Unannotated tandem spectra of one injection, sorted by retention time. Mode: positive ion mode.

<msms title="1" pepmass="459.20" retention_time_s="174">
<mz>76.53 98.06 130.63 146.08 164.26 187.06 194.12 211.12 230.02 232.07 240.24 241.09 242.10 243.09 246.06 250.19 261.10 273.05 283.18 290.15 293.01 314.98 321.14 428.71 442.67 444.13 459.24 459.30</mz>
<int>61 88 62 69 59 81 75 73 73 93 70 999 160 70 65 70 64 86 64 78 112 64 70 62 61 88 73 75</int>
</msms>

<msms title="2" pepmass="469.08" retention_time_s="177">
<mz>56.41 97.04 101.06 117.22 132.22 133.04 138.80 146.08 151.45 163.14 163.58 171.05 175.26 180.17 207.03 208.03 217.05 227.32 241.11 244.76 245.04 246.04 263.05 314.96 366.68 451.06 452.07 469.07</mz>
<int>103 93 95 90 115 90 87 92 90 119 105 102 88 95 999 217 159 100 90 87 505 134 393 90 93 210 158 400</int>
</msms>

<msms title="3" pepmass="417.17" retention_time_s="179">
<mz>75.52 79.98 97.84 105.31 114.57 149.02 163.11 173.07 173.14 256.02 263.67 269.12 270.14 276.11 284.94 293.08 317.18 371.09 377.59 397.15 398.17 402.50 415.06 415.15 415.26 417.17 417.26 417.41</mz>
<int>53 58 56 64 59 45 44 42 50 38 38 53 48 46 42 82 43 46 41 68 43 59 45 42 45 999 64 40</int>
</msms>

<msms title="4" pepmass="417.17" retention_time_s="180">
<mz>98.08 120.47 135.08 163.14 171.06 173.06 173.09 180.18 222.90 246.84 256.01 266.98 269.14 292.60 333.04 334.17 361.15 396.65 397.16 417.17 417.36 417.40</mz>
<int>77 79 73 58 81 77 77 89 69 89 81 75 90 87 92 108 89 75 119 999 98 67</int>
</msms>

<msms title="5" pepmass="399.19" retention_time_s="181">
<mz>99.81 115.05 123.08 138.05 147.09 160.11 191.89 224.12 226.12 231.99 240.15 249.93 254.05 255.31 256.13 266.13 275.11 282.04 282.53 286.04 291.03 302.14 303.14 334.18 342.65 358.18 378.18 399.19</mz>
<int>41 31 29 40 29 30 38 33 29 33 29 37 31 31 49 29 29 31 29 36 30 195 45 28 32 28 29 999</int>
</msms>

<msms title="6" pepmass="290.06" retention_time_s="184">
<mz>53.71 64.90 121.95 122.22 128.97 134.04 141.07 161.06 162.97 176.30 179.00 180.01 182.00 188.30 203.41 203.98 207.09 217.17 233.09 234.53 255.12 258.05 261.89 262.06 263.06 270.07 289.95 290.06</mz>
<int>78 95 109 75 75 141 91 77 75 75 136 82 75 98 84 91 77 95 116 96 91 73 87 773 196 87 100 999</int>
</msms>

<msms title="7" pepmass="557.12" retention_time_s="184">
<mz>71.17 86.34 100.57 119.04 132.04 135.05 137.18 145.54 156.01 172.10 175.09 179.01 180.68 243.83 262.05 263.06 283.06 289.18 290.06 291.06 292.05 309.07 312.04 400.09 401.78 417.11 505.01 538.94</mz>
<int>60 83 74 69 71 79 71 98 76 103 71 67 107 81 184 64 74 74 999 227 60 76 71 65 91 65 90 72</int>
</msms>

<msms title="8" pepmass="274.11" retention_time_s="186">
<mz>79.76 213.05 214.06 273.98 274.10</mz>
<int>10 333 41 13 999</int>
</msms>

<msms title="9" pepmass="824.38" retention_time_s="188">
<mz>125.24 183.15 261.16 261.58 262.17 263.16 269.19 280.79 323.09 325.08 333.06 351.08 355.05 422.16 432.15 433.14 450.15 451.15 452.16 518.23 527.20 573.22 580.26 761.43 779.34 798.40 820.85 824.38</mz>
<int>78 120 111 80 86 78 82 78 108 189 94 245 83 126 75 85 242 132 83 74 80 77 86 74 103 85 74 999</int>
</msms>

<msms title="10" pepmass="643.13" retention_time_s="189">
<mz>71.81 111.24 159.44 166.76 205.24 214.31 221.08 223.37 247.48 301.22 332.72 333.06 333.13 333.17 333.97 334.07 335.06 337.63 356.85 395.16 397.22 421.97 432.68 452.01 536.29 600.05 600.86 639.35</mz>
<int>69 71 61 58 57 51 66 54 59 62 61 999 54 52 79 141 130 75 55 85 64 61 64 52 92 64 54 62</int>
</msms>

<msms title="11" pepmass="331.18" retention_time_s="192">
<mz>87.03 122.92 149.05 180.08 184.11 196.11 210.09 211.10 222.10 237.14 242.07 248.92 260.45 275.11 286.12 287.66 288.13 288.15 289.89 306.87 307.22 315.15 316.16 317.16 329.18 331.10 331.13 331.18</mz>
<int>62 53 50 58 57 51 69 108 61 51 50 52 56 58 52 55 57 67 52 56 53 104 74 51 76 51 67 999</int>
</msms>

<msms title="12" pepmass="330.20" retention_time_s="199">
<mz>73.06 77.91 79.15 89.64 101.25 103.46 116.27 123.73 131.93 136.98 156.66 163.90 167.07 172.95 209.10 234.04 236.88 248.87 284.08 293.43 314.16 315.11 315.17 315.75 316.17 323.34 329.98 330.20</mz>
<int>25 32 28 27 27 26 28 25 30 28 34 30 29 26 51 27 26 26 26 33 115 27 80 29 51 27 30 999</int>
</msms>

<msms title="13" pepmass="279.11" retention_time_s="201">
<mz>54.29 55.05 156.15 159.05 162.06 174.03 175.04 198.07 202.03 203.03 204.02 217.05 217.19 223.61 236.02 237.51 239.03 240.03 241.04 245.03 246.06 251.02 254.04 254.53 257.04 263.03 263.08 263.21</mz>
<int>93 60 63 65 71 72 64 60 61 144 68 212 64 79 61 72 999 208 74 82 60 63 130 125 144 65 65 60</int>
</msms>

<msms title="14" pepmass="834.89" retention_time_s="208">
<mz>54.74 133.98 148.37 163.72 203.04 246.34 292.97 295.97 321.00 352.02 353.02 355.62 435.30 448.78 448.91 449.91 450.91 451.91 452.91 453.91 455.97 466.92 467.98 468.92 470.91 560.94 696.84 834.89</mz>
<int>48 68 59 53 84 54 126 55 99 50 94 56 55 51 999 181 727 102 382 58 63 140 50 161 78 64 49 374</int>
</msms>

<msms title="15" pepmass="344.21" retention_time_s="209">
<mz>112.07 171.02 174.51 180.40 214.95 221.40 223.13 237.14 237.27 240.23 241.23 245.35 251.15 265.25 265.75 286.73 309.19 312.14 324.81 328.18 329.19 333.02 333.33 342.20 344.07 344.21 344.29 344.34</mz>
<int>45 49 42 44 40 57 50 50 47 112 58 54 41 52 39 56 42 43 53 300 50 68 42 84 40 999 47 47</int>
</msms>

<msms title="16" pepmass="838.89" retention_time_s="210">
<mz>130.53 130.97 136.84 168.07 172.31 204.05 214.95 282.96 294.95 351.01 448.91 449.37 449.91 450.85 450.91 451.91 452.90 453.90 454.91 456.91 466.92 468.91 470.91 548.99 834.90 835.88 836.89 838.88</mz>
<int>52 79 47 83 48 49 51 59 87 99 647 58 149 52 999 254 388 117 160 60 90 188 159 47 78 48 410 412</int>
</msms>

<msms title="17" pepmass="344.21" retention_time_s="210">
<mz>54.56 73.25 130.17 134.92 139.37 146.20 155.24 160.19 207.11 216.26 223.12 238.44 239.11 239.62 243.32 253.13 255.12 300.18 306.85 309.22 310.77 328.18 329.18 330.18 332.15 341.27 343.97 344.21</mz>
<int>31 32 44 31 33 51 30 36 31 33 40 35 45 37 50 33 39 33 35 35 31 156 106 32 33 35 31 999</int>
</msms>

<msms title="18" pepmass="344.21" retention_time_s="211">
<mz>68.59 86.31 98.08 102.00 123.64 148.05 152.80 180.96 192.05 217.70 223.12 240.23 253.15 253.26 257.24 278.75 285.28 299.91 301.05 301.16 326.42 328.18 329.19 330.75 344.16 344.21 344.34 344.50</mz>
<int>63 46 63 55 68 63 59 47 63 58 47 46 49 48 70 53 47 62 44 65 60 213 124 62 46 999 53 57</int>
</msms>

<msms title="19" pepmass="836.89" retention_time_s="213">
<mz>49.34 87.70 103.48 129.54 160.97 163.03 170.98 176.94 203.04 205.04 212.64 336.11 351.01 353.01 448.91 449.91 450.91 451.91 452.90 453.91 454.90 466.92 468.48 468.92 469.92 470.92 834.89 836.89</mz>
<int>79 76 72 70 67 65 65 81 67 76 73 67 69 69 689 160 999 299 607 131 135 233 82 101 69 69 107 807</int>
</msms>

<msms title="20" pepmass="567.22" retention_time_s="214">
<mz>87.55 98.03 127.54 170.47 200.12 210.98 219.83 222.11 226.06 262.99 297.12 300.11 316.09 348.99 356.14 357.14 358.14 359.14 360.13 367.09 430.27 469.06 496.86 524.31 561.07 567.02 567.15 567.22</mz>
<int>92 90 86 84 92 86 84 101 137 86 109 90 103 94 999 484 472 148 96 88 90 86 96 90 94 88 107 834</int>
</msms>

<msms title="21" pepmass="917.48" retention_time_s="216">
<mz>447.92 549.31 550.32 677.96 677.98 699.17 707.40 762.91 767.99 776.29 779.86 787.37 789.99 837.49 838.48 855.48 856.49 856.62 899.45 899.51 900.45 917.49 917.70</mz>
<int>404 393 372 457 393 425 500 414 478 372 393 393 627 542 425 999 266 468 691 298 308 361 446</int>
</msms>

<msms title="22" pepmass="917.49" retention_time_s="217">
<mz>158.96 239.66 308.91 420.94 430.92 437.91 537.98 565.95 570.90 600.93 645.83 677.97 696.85 720.66 729.06 753.27 789.97 807.97 837.47 838.49 855.49 856.50 873.50 890.66 899.47 913.63 917.50</mz>
<int>414 393 436 436 340 425 404 372 404 372 383 319 425 404 372 414 648 414 361 351 914 351 393 414 893 383 999</int>
</msms>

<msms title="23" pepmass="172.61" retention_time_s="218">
<mz>92.52 96.52 97.76 105.19 107.07 115.03 115.07 117.07 129.10 130.01 139.98 142.57 150.02 150.07 157.09 157.58 158.97 160.84 163.59 164.09 164.59 165.10 165.60 166.08 166.10 166.60 172.53 172.61</mz>
<int>80 61 85 80 71 77 62 65 64 61 59 79 70 85 103 179 59 67 62 62 250 984 183 67 86 85 76 999</int>
</msms>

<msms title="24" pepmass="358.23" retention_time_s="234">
<mz>71.07 109.94 120.08 146.03 194.09 209.14 237.14 238.14 250.18 251.15 252.15 278.94 280.79 285.29 294.22 314.17 317.74 326.75 328.17 342.19 343.20 344.21 356.23 356.69 358.03 358.18 358.23 358.42</mz>
<int>8 6 6 7 10 6 9 6 6 9 9 6 7 7 6 7 8 6 9 130 59 9 9 10 6 13 999 7</int>
</msms>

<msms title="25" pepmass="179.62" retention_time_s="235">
<mz>56.46 81.84 86.75 117.56 118.07 128.38 133.09 136.10 137.07 142.77 143.07 145.88 149.58 150.09 156.08 163.59 164.08 164.59 170.59 171.60 171.94 172.10 172.37 172.58 172.61 173.11 179.62 179.73</mz>
<int>33 28 28 28 28 29 29 28 35 28 33 39 30 36 31 93 31 33 29 322 30 606 30 29 178 72 999 30</int>
</msms>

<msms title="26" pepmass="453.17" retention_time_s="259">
<mz>138.75 165.70 213.94 237.72 249.65 280.71 325.28 327.16 352.08 359.17 386.93 416.74 424.36 432.99 435.39 453.16</mz>
<int>58 37 37 37 36 46 38 38 47 48 47 36 39 38 37 999</int>
</msms>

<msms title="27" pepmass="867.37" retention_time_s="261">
<mz>131.13 204.07 212.50 230.71 232.81 253.50 271.89 297.13 316.01 333.04 344.16 352.59 378.65 392.78 400.81 407.87 420.66 432.18 437.20 437.68 442.97 445.26 453.17 454.17 455.17 456.14 456.18 827.04</mz>
<int>54 41 47 38 39 38 32 30 30 32 45 51 36 35 34 30 31 38 49 45 36 37 999 378 173 34 33 34</int>
</msms>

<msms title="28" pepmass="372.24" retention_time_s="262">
<mz>117.93 124.81 158.97 189.63 193.29 204.89 208.97 217.26 226.35 232.45 263.75 265.13 265.51 278.99 296.91 300.42 305.13 316.15 340.19 354.99 356.21 357.22 358.22 361.18 372.24 372.31</mz>
<int>55 50 50 62 50 54 51 56 72 50 80 56 59 62 94 59 58 67 62 50 201 105 59 50 999 80</int>
</msms>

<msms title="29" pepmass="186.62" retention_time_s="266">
<mz>105.60 116.96 118.94 118.97 124.49 126.08 139.07 141.07 142.96 148.57 149.58 150.07 150.59 156.08 156.58 157.08 159.10 163.94 164.09 168.11 170.60 171.10 178.61 179.11 179.61 180.11 180.62 186.62</mz>
<int>57 46 54 53 58 51 47 54 53 46 48 55 46 97 79 58 52 63 58 50 126 127 446 797 151 105 46 999</int>
</msms>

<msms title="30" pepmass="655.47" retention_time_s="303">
<mz>73.25 84.70 96.55 102.34 144.95 166.07 177.49 206.05 210.22 234.97 241.94 243.95 280.87 288.90 337.87 338.84 339.23 340.23 341.24 350.34 357.24 358.24 425.72 425.83 523.93 566.99 577.41 651.16</mz>
<int>53 51 69 53 52 48 57 48 75 53 51 52 52 75 52 57 999 334 48 65 705 174 52 58 52 62 51 53</int>
</msms>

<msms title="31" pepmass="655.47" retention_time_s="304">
<mz>55.87 56.63 60.43 87.84 96.54 146.10 148.07 150.79 150.86 161.02 177.31 188.76 247.91 271.96 273.64 291.76 338.06 339.00 339.23 339.36 340.23 341.23 356.46 357.15 357.24 358.24 381.27 469.81</mz>
<int>31 33 34 34 31 35 33 36 36 32 38 42 33 31 34 32 37 31 999 31 342 64 36 34 438 220 33 33</int>
</msms>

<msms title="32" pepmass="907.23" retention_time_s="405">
<mz>115.09 123.10 163.21 227.26 244.05 245.05 246.06 262.06 316.07 338.52 339.50 421.83 430.39 452.27 465.11 465.20 465.83 466.11 467.12 566.90</mz>
<int>59 73 61 91 154 139 71 56 69 74 63 68 63 69 999 63 69 243 122 69</int>
</msms>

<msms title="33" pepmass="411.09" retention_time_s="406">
<mz>158.43 158.96 161.23 203.50 208.09 236.95 241.49 260.64 285.11 290.10 291.49 294.69 297.01 301.14 321.43 329.23 369.14 384.88 402.26 409.03 409.37 410.72 411.09 411.33</mz>
<int>82 44 48 54 43 60 52 46 42 43 65 49 50 62 42 43 47 60 67 46 72 67 999 36</int>
</msms>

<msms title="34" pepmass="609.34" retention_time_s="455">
<mz>135.00 171.85 227.05 308.29 339.19 385.31 391.40 432.90 448.58 479.74 482.94 488.04 488.76 593.33 606.88 608.97 609.20 609.34 609.56</mz>
<int>51 46 63 50 44 47 39 65 47 41 41 79 98 41 60 48 47 999 61</int>
</msms>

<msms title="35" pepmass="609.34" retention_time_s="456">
<mz>86.01 135.01 270.98 281.17 331.32 350.89 375.19 409.94 428.94 436.87 437.40 443.16 475.64 478.89 497.99 498.17 537.85 548.22 550.79 557.04 568.15 592.37 609.34</mz>
<int>32 45 36 46 42 33 41 39 36 32 42 39 37 32 36 32 37 34 32 42 37 32 999</int>
</msms>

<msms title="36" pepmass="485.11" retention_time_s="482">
<mz>62.46 75.44 96.21 133.08 226.95 276.17 283.05 296.04 301.07 329.94 342.02 350.89 417.60 420.25 422.54 442.34 445.75 447.08 474.02 482.30 482.40 483.33 484.83 485.11 485.39</mz>
<int>55 43 51 56 78 41 43 43 40 44 49 38 40 44 40 65 44 51 50 56 54 44 44 999 42</int>
</msms>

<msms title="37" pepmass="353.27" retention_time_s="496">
<mz>61.12 101.04 105.04 107.08 128.54 140.24 148.08 158.97 191.36 195.19 212.14 220.07 220.11 239.39 242.07 247.21 258.68 286.24 293.16 302.48 313.29 330.07 341.26 350.71 350.77 352.89 353.15 353.27</mz>
<int>55 38 38 35 44 33 33 70 47 33 40 35 35 41 45 36 34 45 37 35 54 39 45 33 34 47 37 999</int>
</msms>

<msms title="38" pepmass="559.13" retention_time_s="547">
<mz>138.90 208.81 227.04 261.78 270.99 283.04 288.92 301.22 323.22 350.52 353.90 357.06 366.90 375.14 378.82 417.96 439.75 490.28 502.66 515.88 520.07 534.52 540.38 555.83 556.87 557.30 559.13 559.39</mz>
<int>47 46 48 41 40 48 46 44 41 37 57 40 42 40 60 43 61 40 45 46 38 53 47 46 44 52 999 62</int>
</msms>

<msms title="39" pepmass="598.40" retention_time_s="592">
<mz>116.05 135.05 158.97 207.09 218.93 221.14 226.95 227.21 253.29 287.17 293.22 294.94 399.25 465.27 509.26 530.30 534.35 542.29 552.32 554.34 557.03 562.84 569.26 587.92 596.39 598.17 598.40 598.78</mz>
<int>84 107 84 115 90 120 92 90 88 84 86 94 113 82 82 82 92 84 92 132 90 99 90 115 220 84 999 84</int>
</msms>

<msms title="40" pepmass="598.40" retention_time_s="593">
<mz>133.08 158.96 177.12 226.95 237.72 257.04 294.93 326.95 331.22 363.94 375.20 375.82 430.91 446.85 462.25 515.23 566.89 587.41 595.35 595.90 596.42 598.40 598.50</mz>
<int>66 75 68 86 68 68 76 59 93 59 66 61 59 69 69 76 63 63 64 63 71 999 68</int>
</msms>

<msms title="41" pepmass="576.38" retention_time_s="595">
<mz>219.18 226.95 247.89 263.52 296.95 306.90 308.89 378.29 407.30 430.90 436.85 439.14 442.88 476.70 498.89 507.12 507.34 541.33 556.66 565.91 566.39 573.44 573.91 574.39 576.05 576.28 576.38 576.47</mz>
<int>95 83 98 102 104 180 119 112 83 85 81 119 87 93 81 85 93 83 93 110 91 85 93 87 127 89 999 83</int>
</msms>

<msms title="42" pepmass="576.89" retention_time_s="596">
<mz>183.14 242.91 276.15 304.15 306.89 308.01 320.80 371.15 372.16 373.24 384.72 408.23 444.87 458.89 475.27 507.15 552.55 565.91 566.41 573.90 574.41 574.50 574.91 575.15 576.66 576.82 576.89 577.02</mz>
<int>103 119 144 113 159 106 103 119 103 106 106 144 116 106 106 106 108 119 103 212 156 111 129 124 129 116 999 202</int>
</msms>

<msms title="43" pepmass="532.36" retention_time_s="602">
<mz>226.95 314.73 329.23 335.26 336.76 352.94 375.20 430.89 465.21 497.29 499.31 513.26 521.38 523.64 529.37 529.89 532.28 532.36</mz>
<int>66 79 71 106 64 95 70 66 121 90 77 93 71 75 112 77 77 999</int>
</msms>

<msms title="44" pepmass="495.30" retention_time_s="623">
<mz>132.20 149.95 158.96 189.87 190.28 200.87 226.95 232.89 240.65 294.93 296.90 315.90 325.46 342.56 360.32 366.29 376.18 377.40 416.79 425.13 430.95 447.84 450.17 455.12 493.04 495.30 495.38 495.57</mz>
<int>39 39 172 37 42 38 306 37 48 117 45 35 35 34 49 41 35 52 39 36 41 44 35 42 45 999 76 90</int>
</msms>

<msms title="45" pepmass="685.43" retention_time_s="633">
<mz>114.55 158.96 218.92 220.92 226.94 249.34 263.13 307.66 311.92 314.98 362.92 408.99 422.87 465.23 479.16 519.06 548.46 551.04 569.93 614.39 620.91 634.86 654.99 672.61 685.25 685.43 685.57 685.65</mz>
<int>72 94 94 65 101 61 75 72 67 73 65 87 65 63 75 82 70 61 63 63 63 61 65 67 65 999 101 77</int>
</msms>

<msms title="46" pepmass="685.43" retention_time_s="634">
<mz>62.67 115.70 158.96 161.05 171.14 174.94 207.03 226.95 265.21 331.23 344.25 389.24 430.91 479.13 479.91 546.83 576.38 606.38 614.99 615.39 627.59 629.85 632.66 642.92 667.16 683.44 685.04 685.44</mz>
<int>58 73 73 81 91 86 60 65 91 91 85 61 68 75 65 61 68 109 60 66 60 93 61 78 75 65 60 999</int>
</msms>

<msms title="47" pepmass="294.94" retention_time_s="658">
<mz>52.93 90.06 90.98 107.40 117.94 117.96 121.13 133.91 135.11 141.07 142.07 153.05 158.86 158.96 159.97 160.13 167.14 203.59 226.95 228.95 279.23 292.21 293.13 293.24 295.10 295.15</mz>
<int>66 68 59 80 80 73 64 76 64 71 69 76 98 999 68 149 64 80 269 64 92 87 66 69 80 87</int>
</msms>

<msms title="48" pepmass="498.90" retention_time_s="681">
<mz>90.98 141.10 158.93 158.96 174.13 175.64 176.97 184.78 221.87 226.95 227.01 227.20 228.99 294.94 362.92 363.76 385.27 388.86 430.91 434.90 457.36 460.13 463.27 496.32 496.52 496.58 496.82 497.31</mz>
<int>48 49 76 352 56 48 61 72 53 999 52 60 78 106 114 56 53 69 69 64 49 63 63 69 49 60 53 50</int>
</msms>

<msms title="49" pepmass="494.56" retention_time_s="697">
<mz>65.62 90.98 101.25 135.01 158.97 172.12 226.95 227.95 232.64 235.14 241.03 252.17 263.11 272.90 276.52 289.92 289.94 294.94 357.14 362.93 420.89 430.91 455.33 485.34 492.53 494.30 494.57 494.65</mz>
<int>73 77 97 77 217 71 895 115 111 91 89 98 75 89 87 77 84 86 150 262 115 100 80 71 75 75 999 71</int>
</msms>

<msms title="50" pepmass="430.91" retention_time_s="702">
<mz>86.09 109.58 122.10 131.14 158.82 158.91 158.96 158.99 159.01 160.32 172.88 177.89 224.60 226.49 226.95 227.95 294.94 311.28 365.13 429.20 429.32</mz>
<int>44 51 54 66 49 45 205 43 63 55 43 54 44 43 999 89 107 57 44 54 44</int>
</msms>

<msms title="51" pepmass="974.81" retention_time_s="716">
<mz>84.56 158.96 169.66 226.95 227.96 240.90 270.97 282.98 294.94 323.04 362.93 363.93 396.90 409.17 427.86 430.91 447.90 498.90 514.91 530.86 566.89 634.88 635.88 652.97 702.85 838.84 905.59 906.80</mz>
<int>73 133 82 999 141 75 133 77 97 75 225 80 85 75 70 324 78 203 73 102 170 264 73 75 101 239 73 99</int>
</msms>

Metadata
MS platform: maXis
Preparation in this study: Compounds in DMSO at 10 mM, pooled from plate wells, analysed by LC-MS/MS on a maXis qTOF.
Run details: run type: standard; material: pooled drug library compounds in DMSO; extract: DMSO
Title: FDA(Selleckchemicals) NIHcollectionIandII
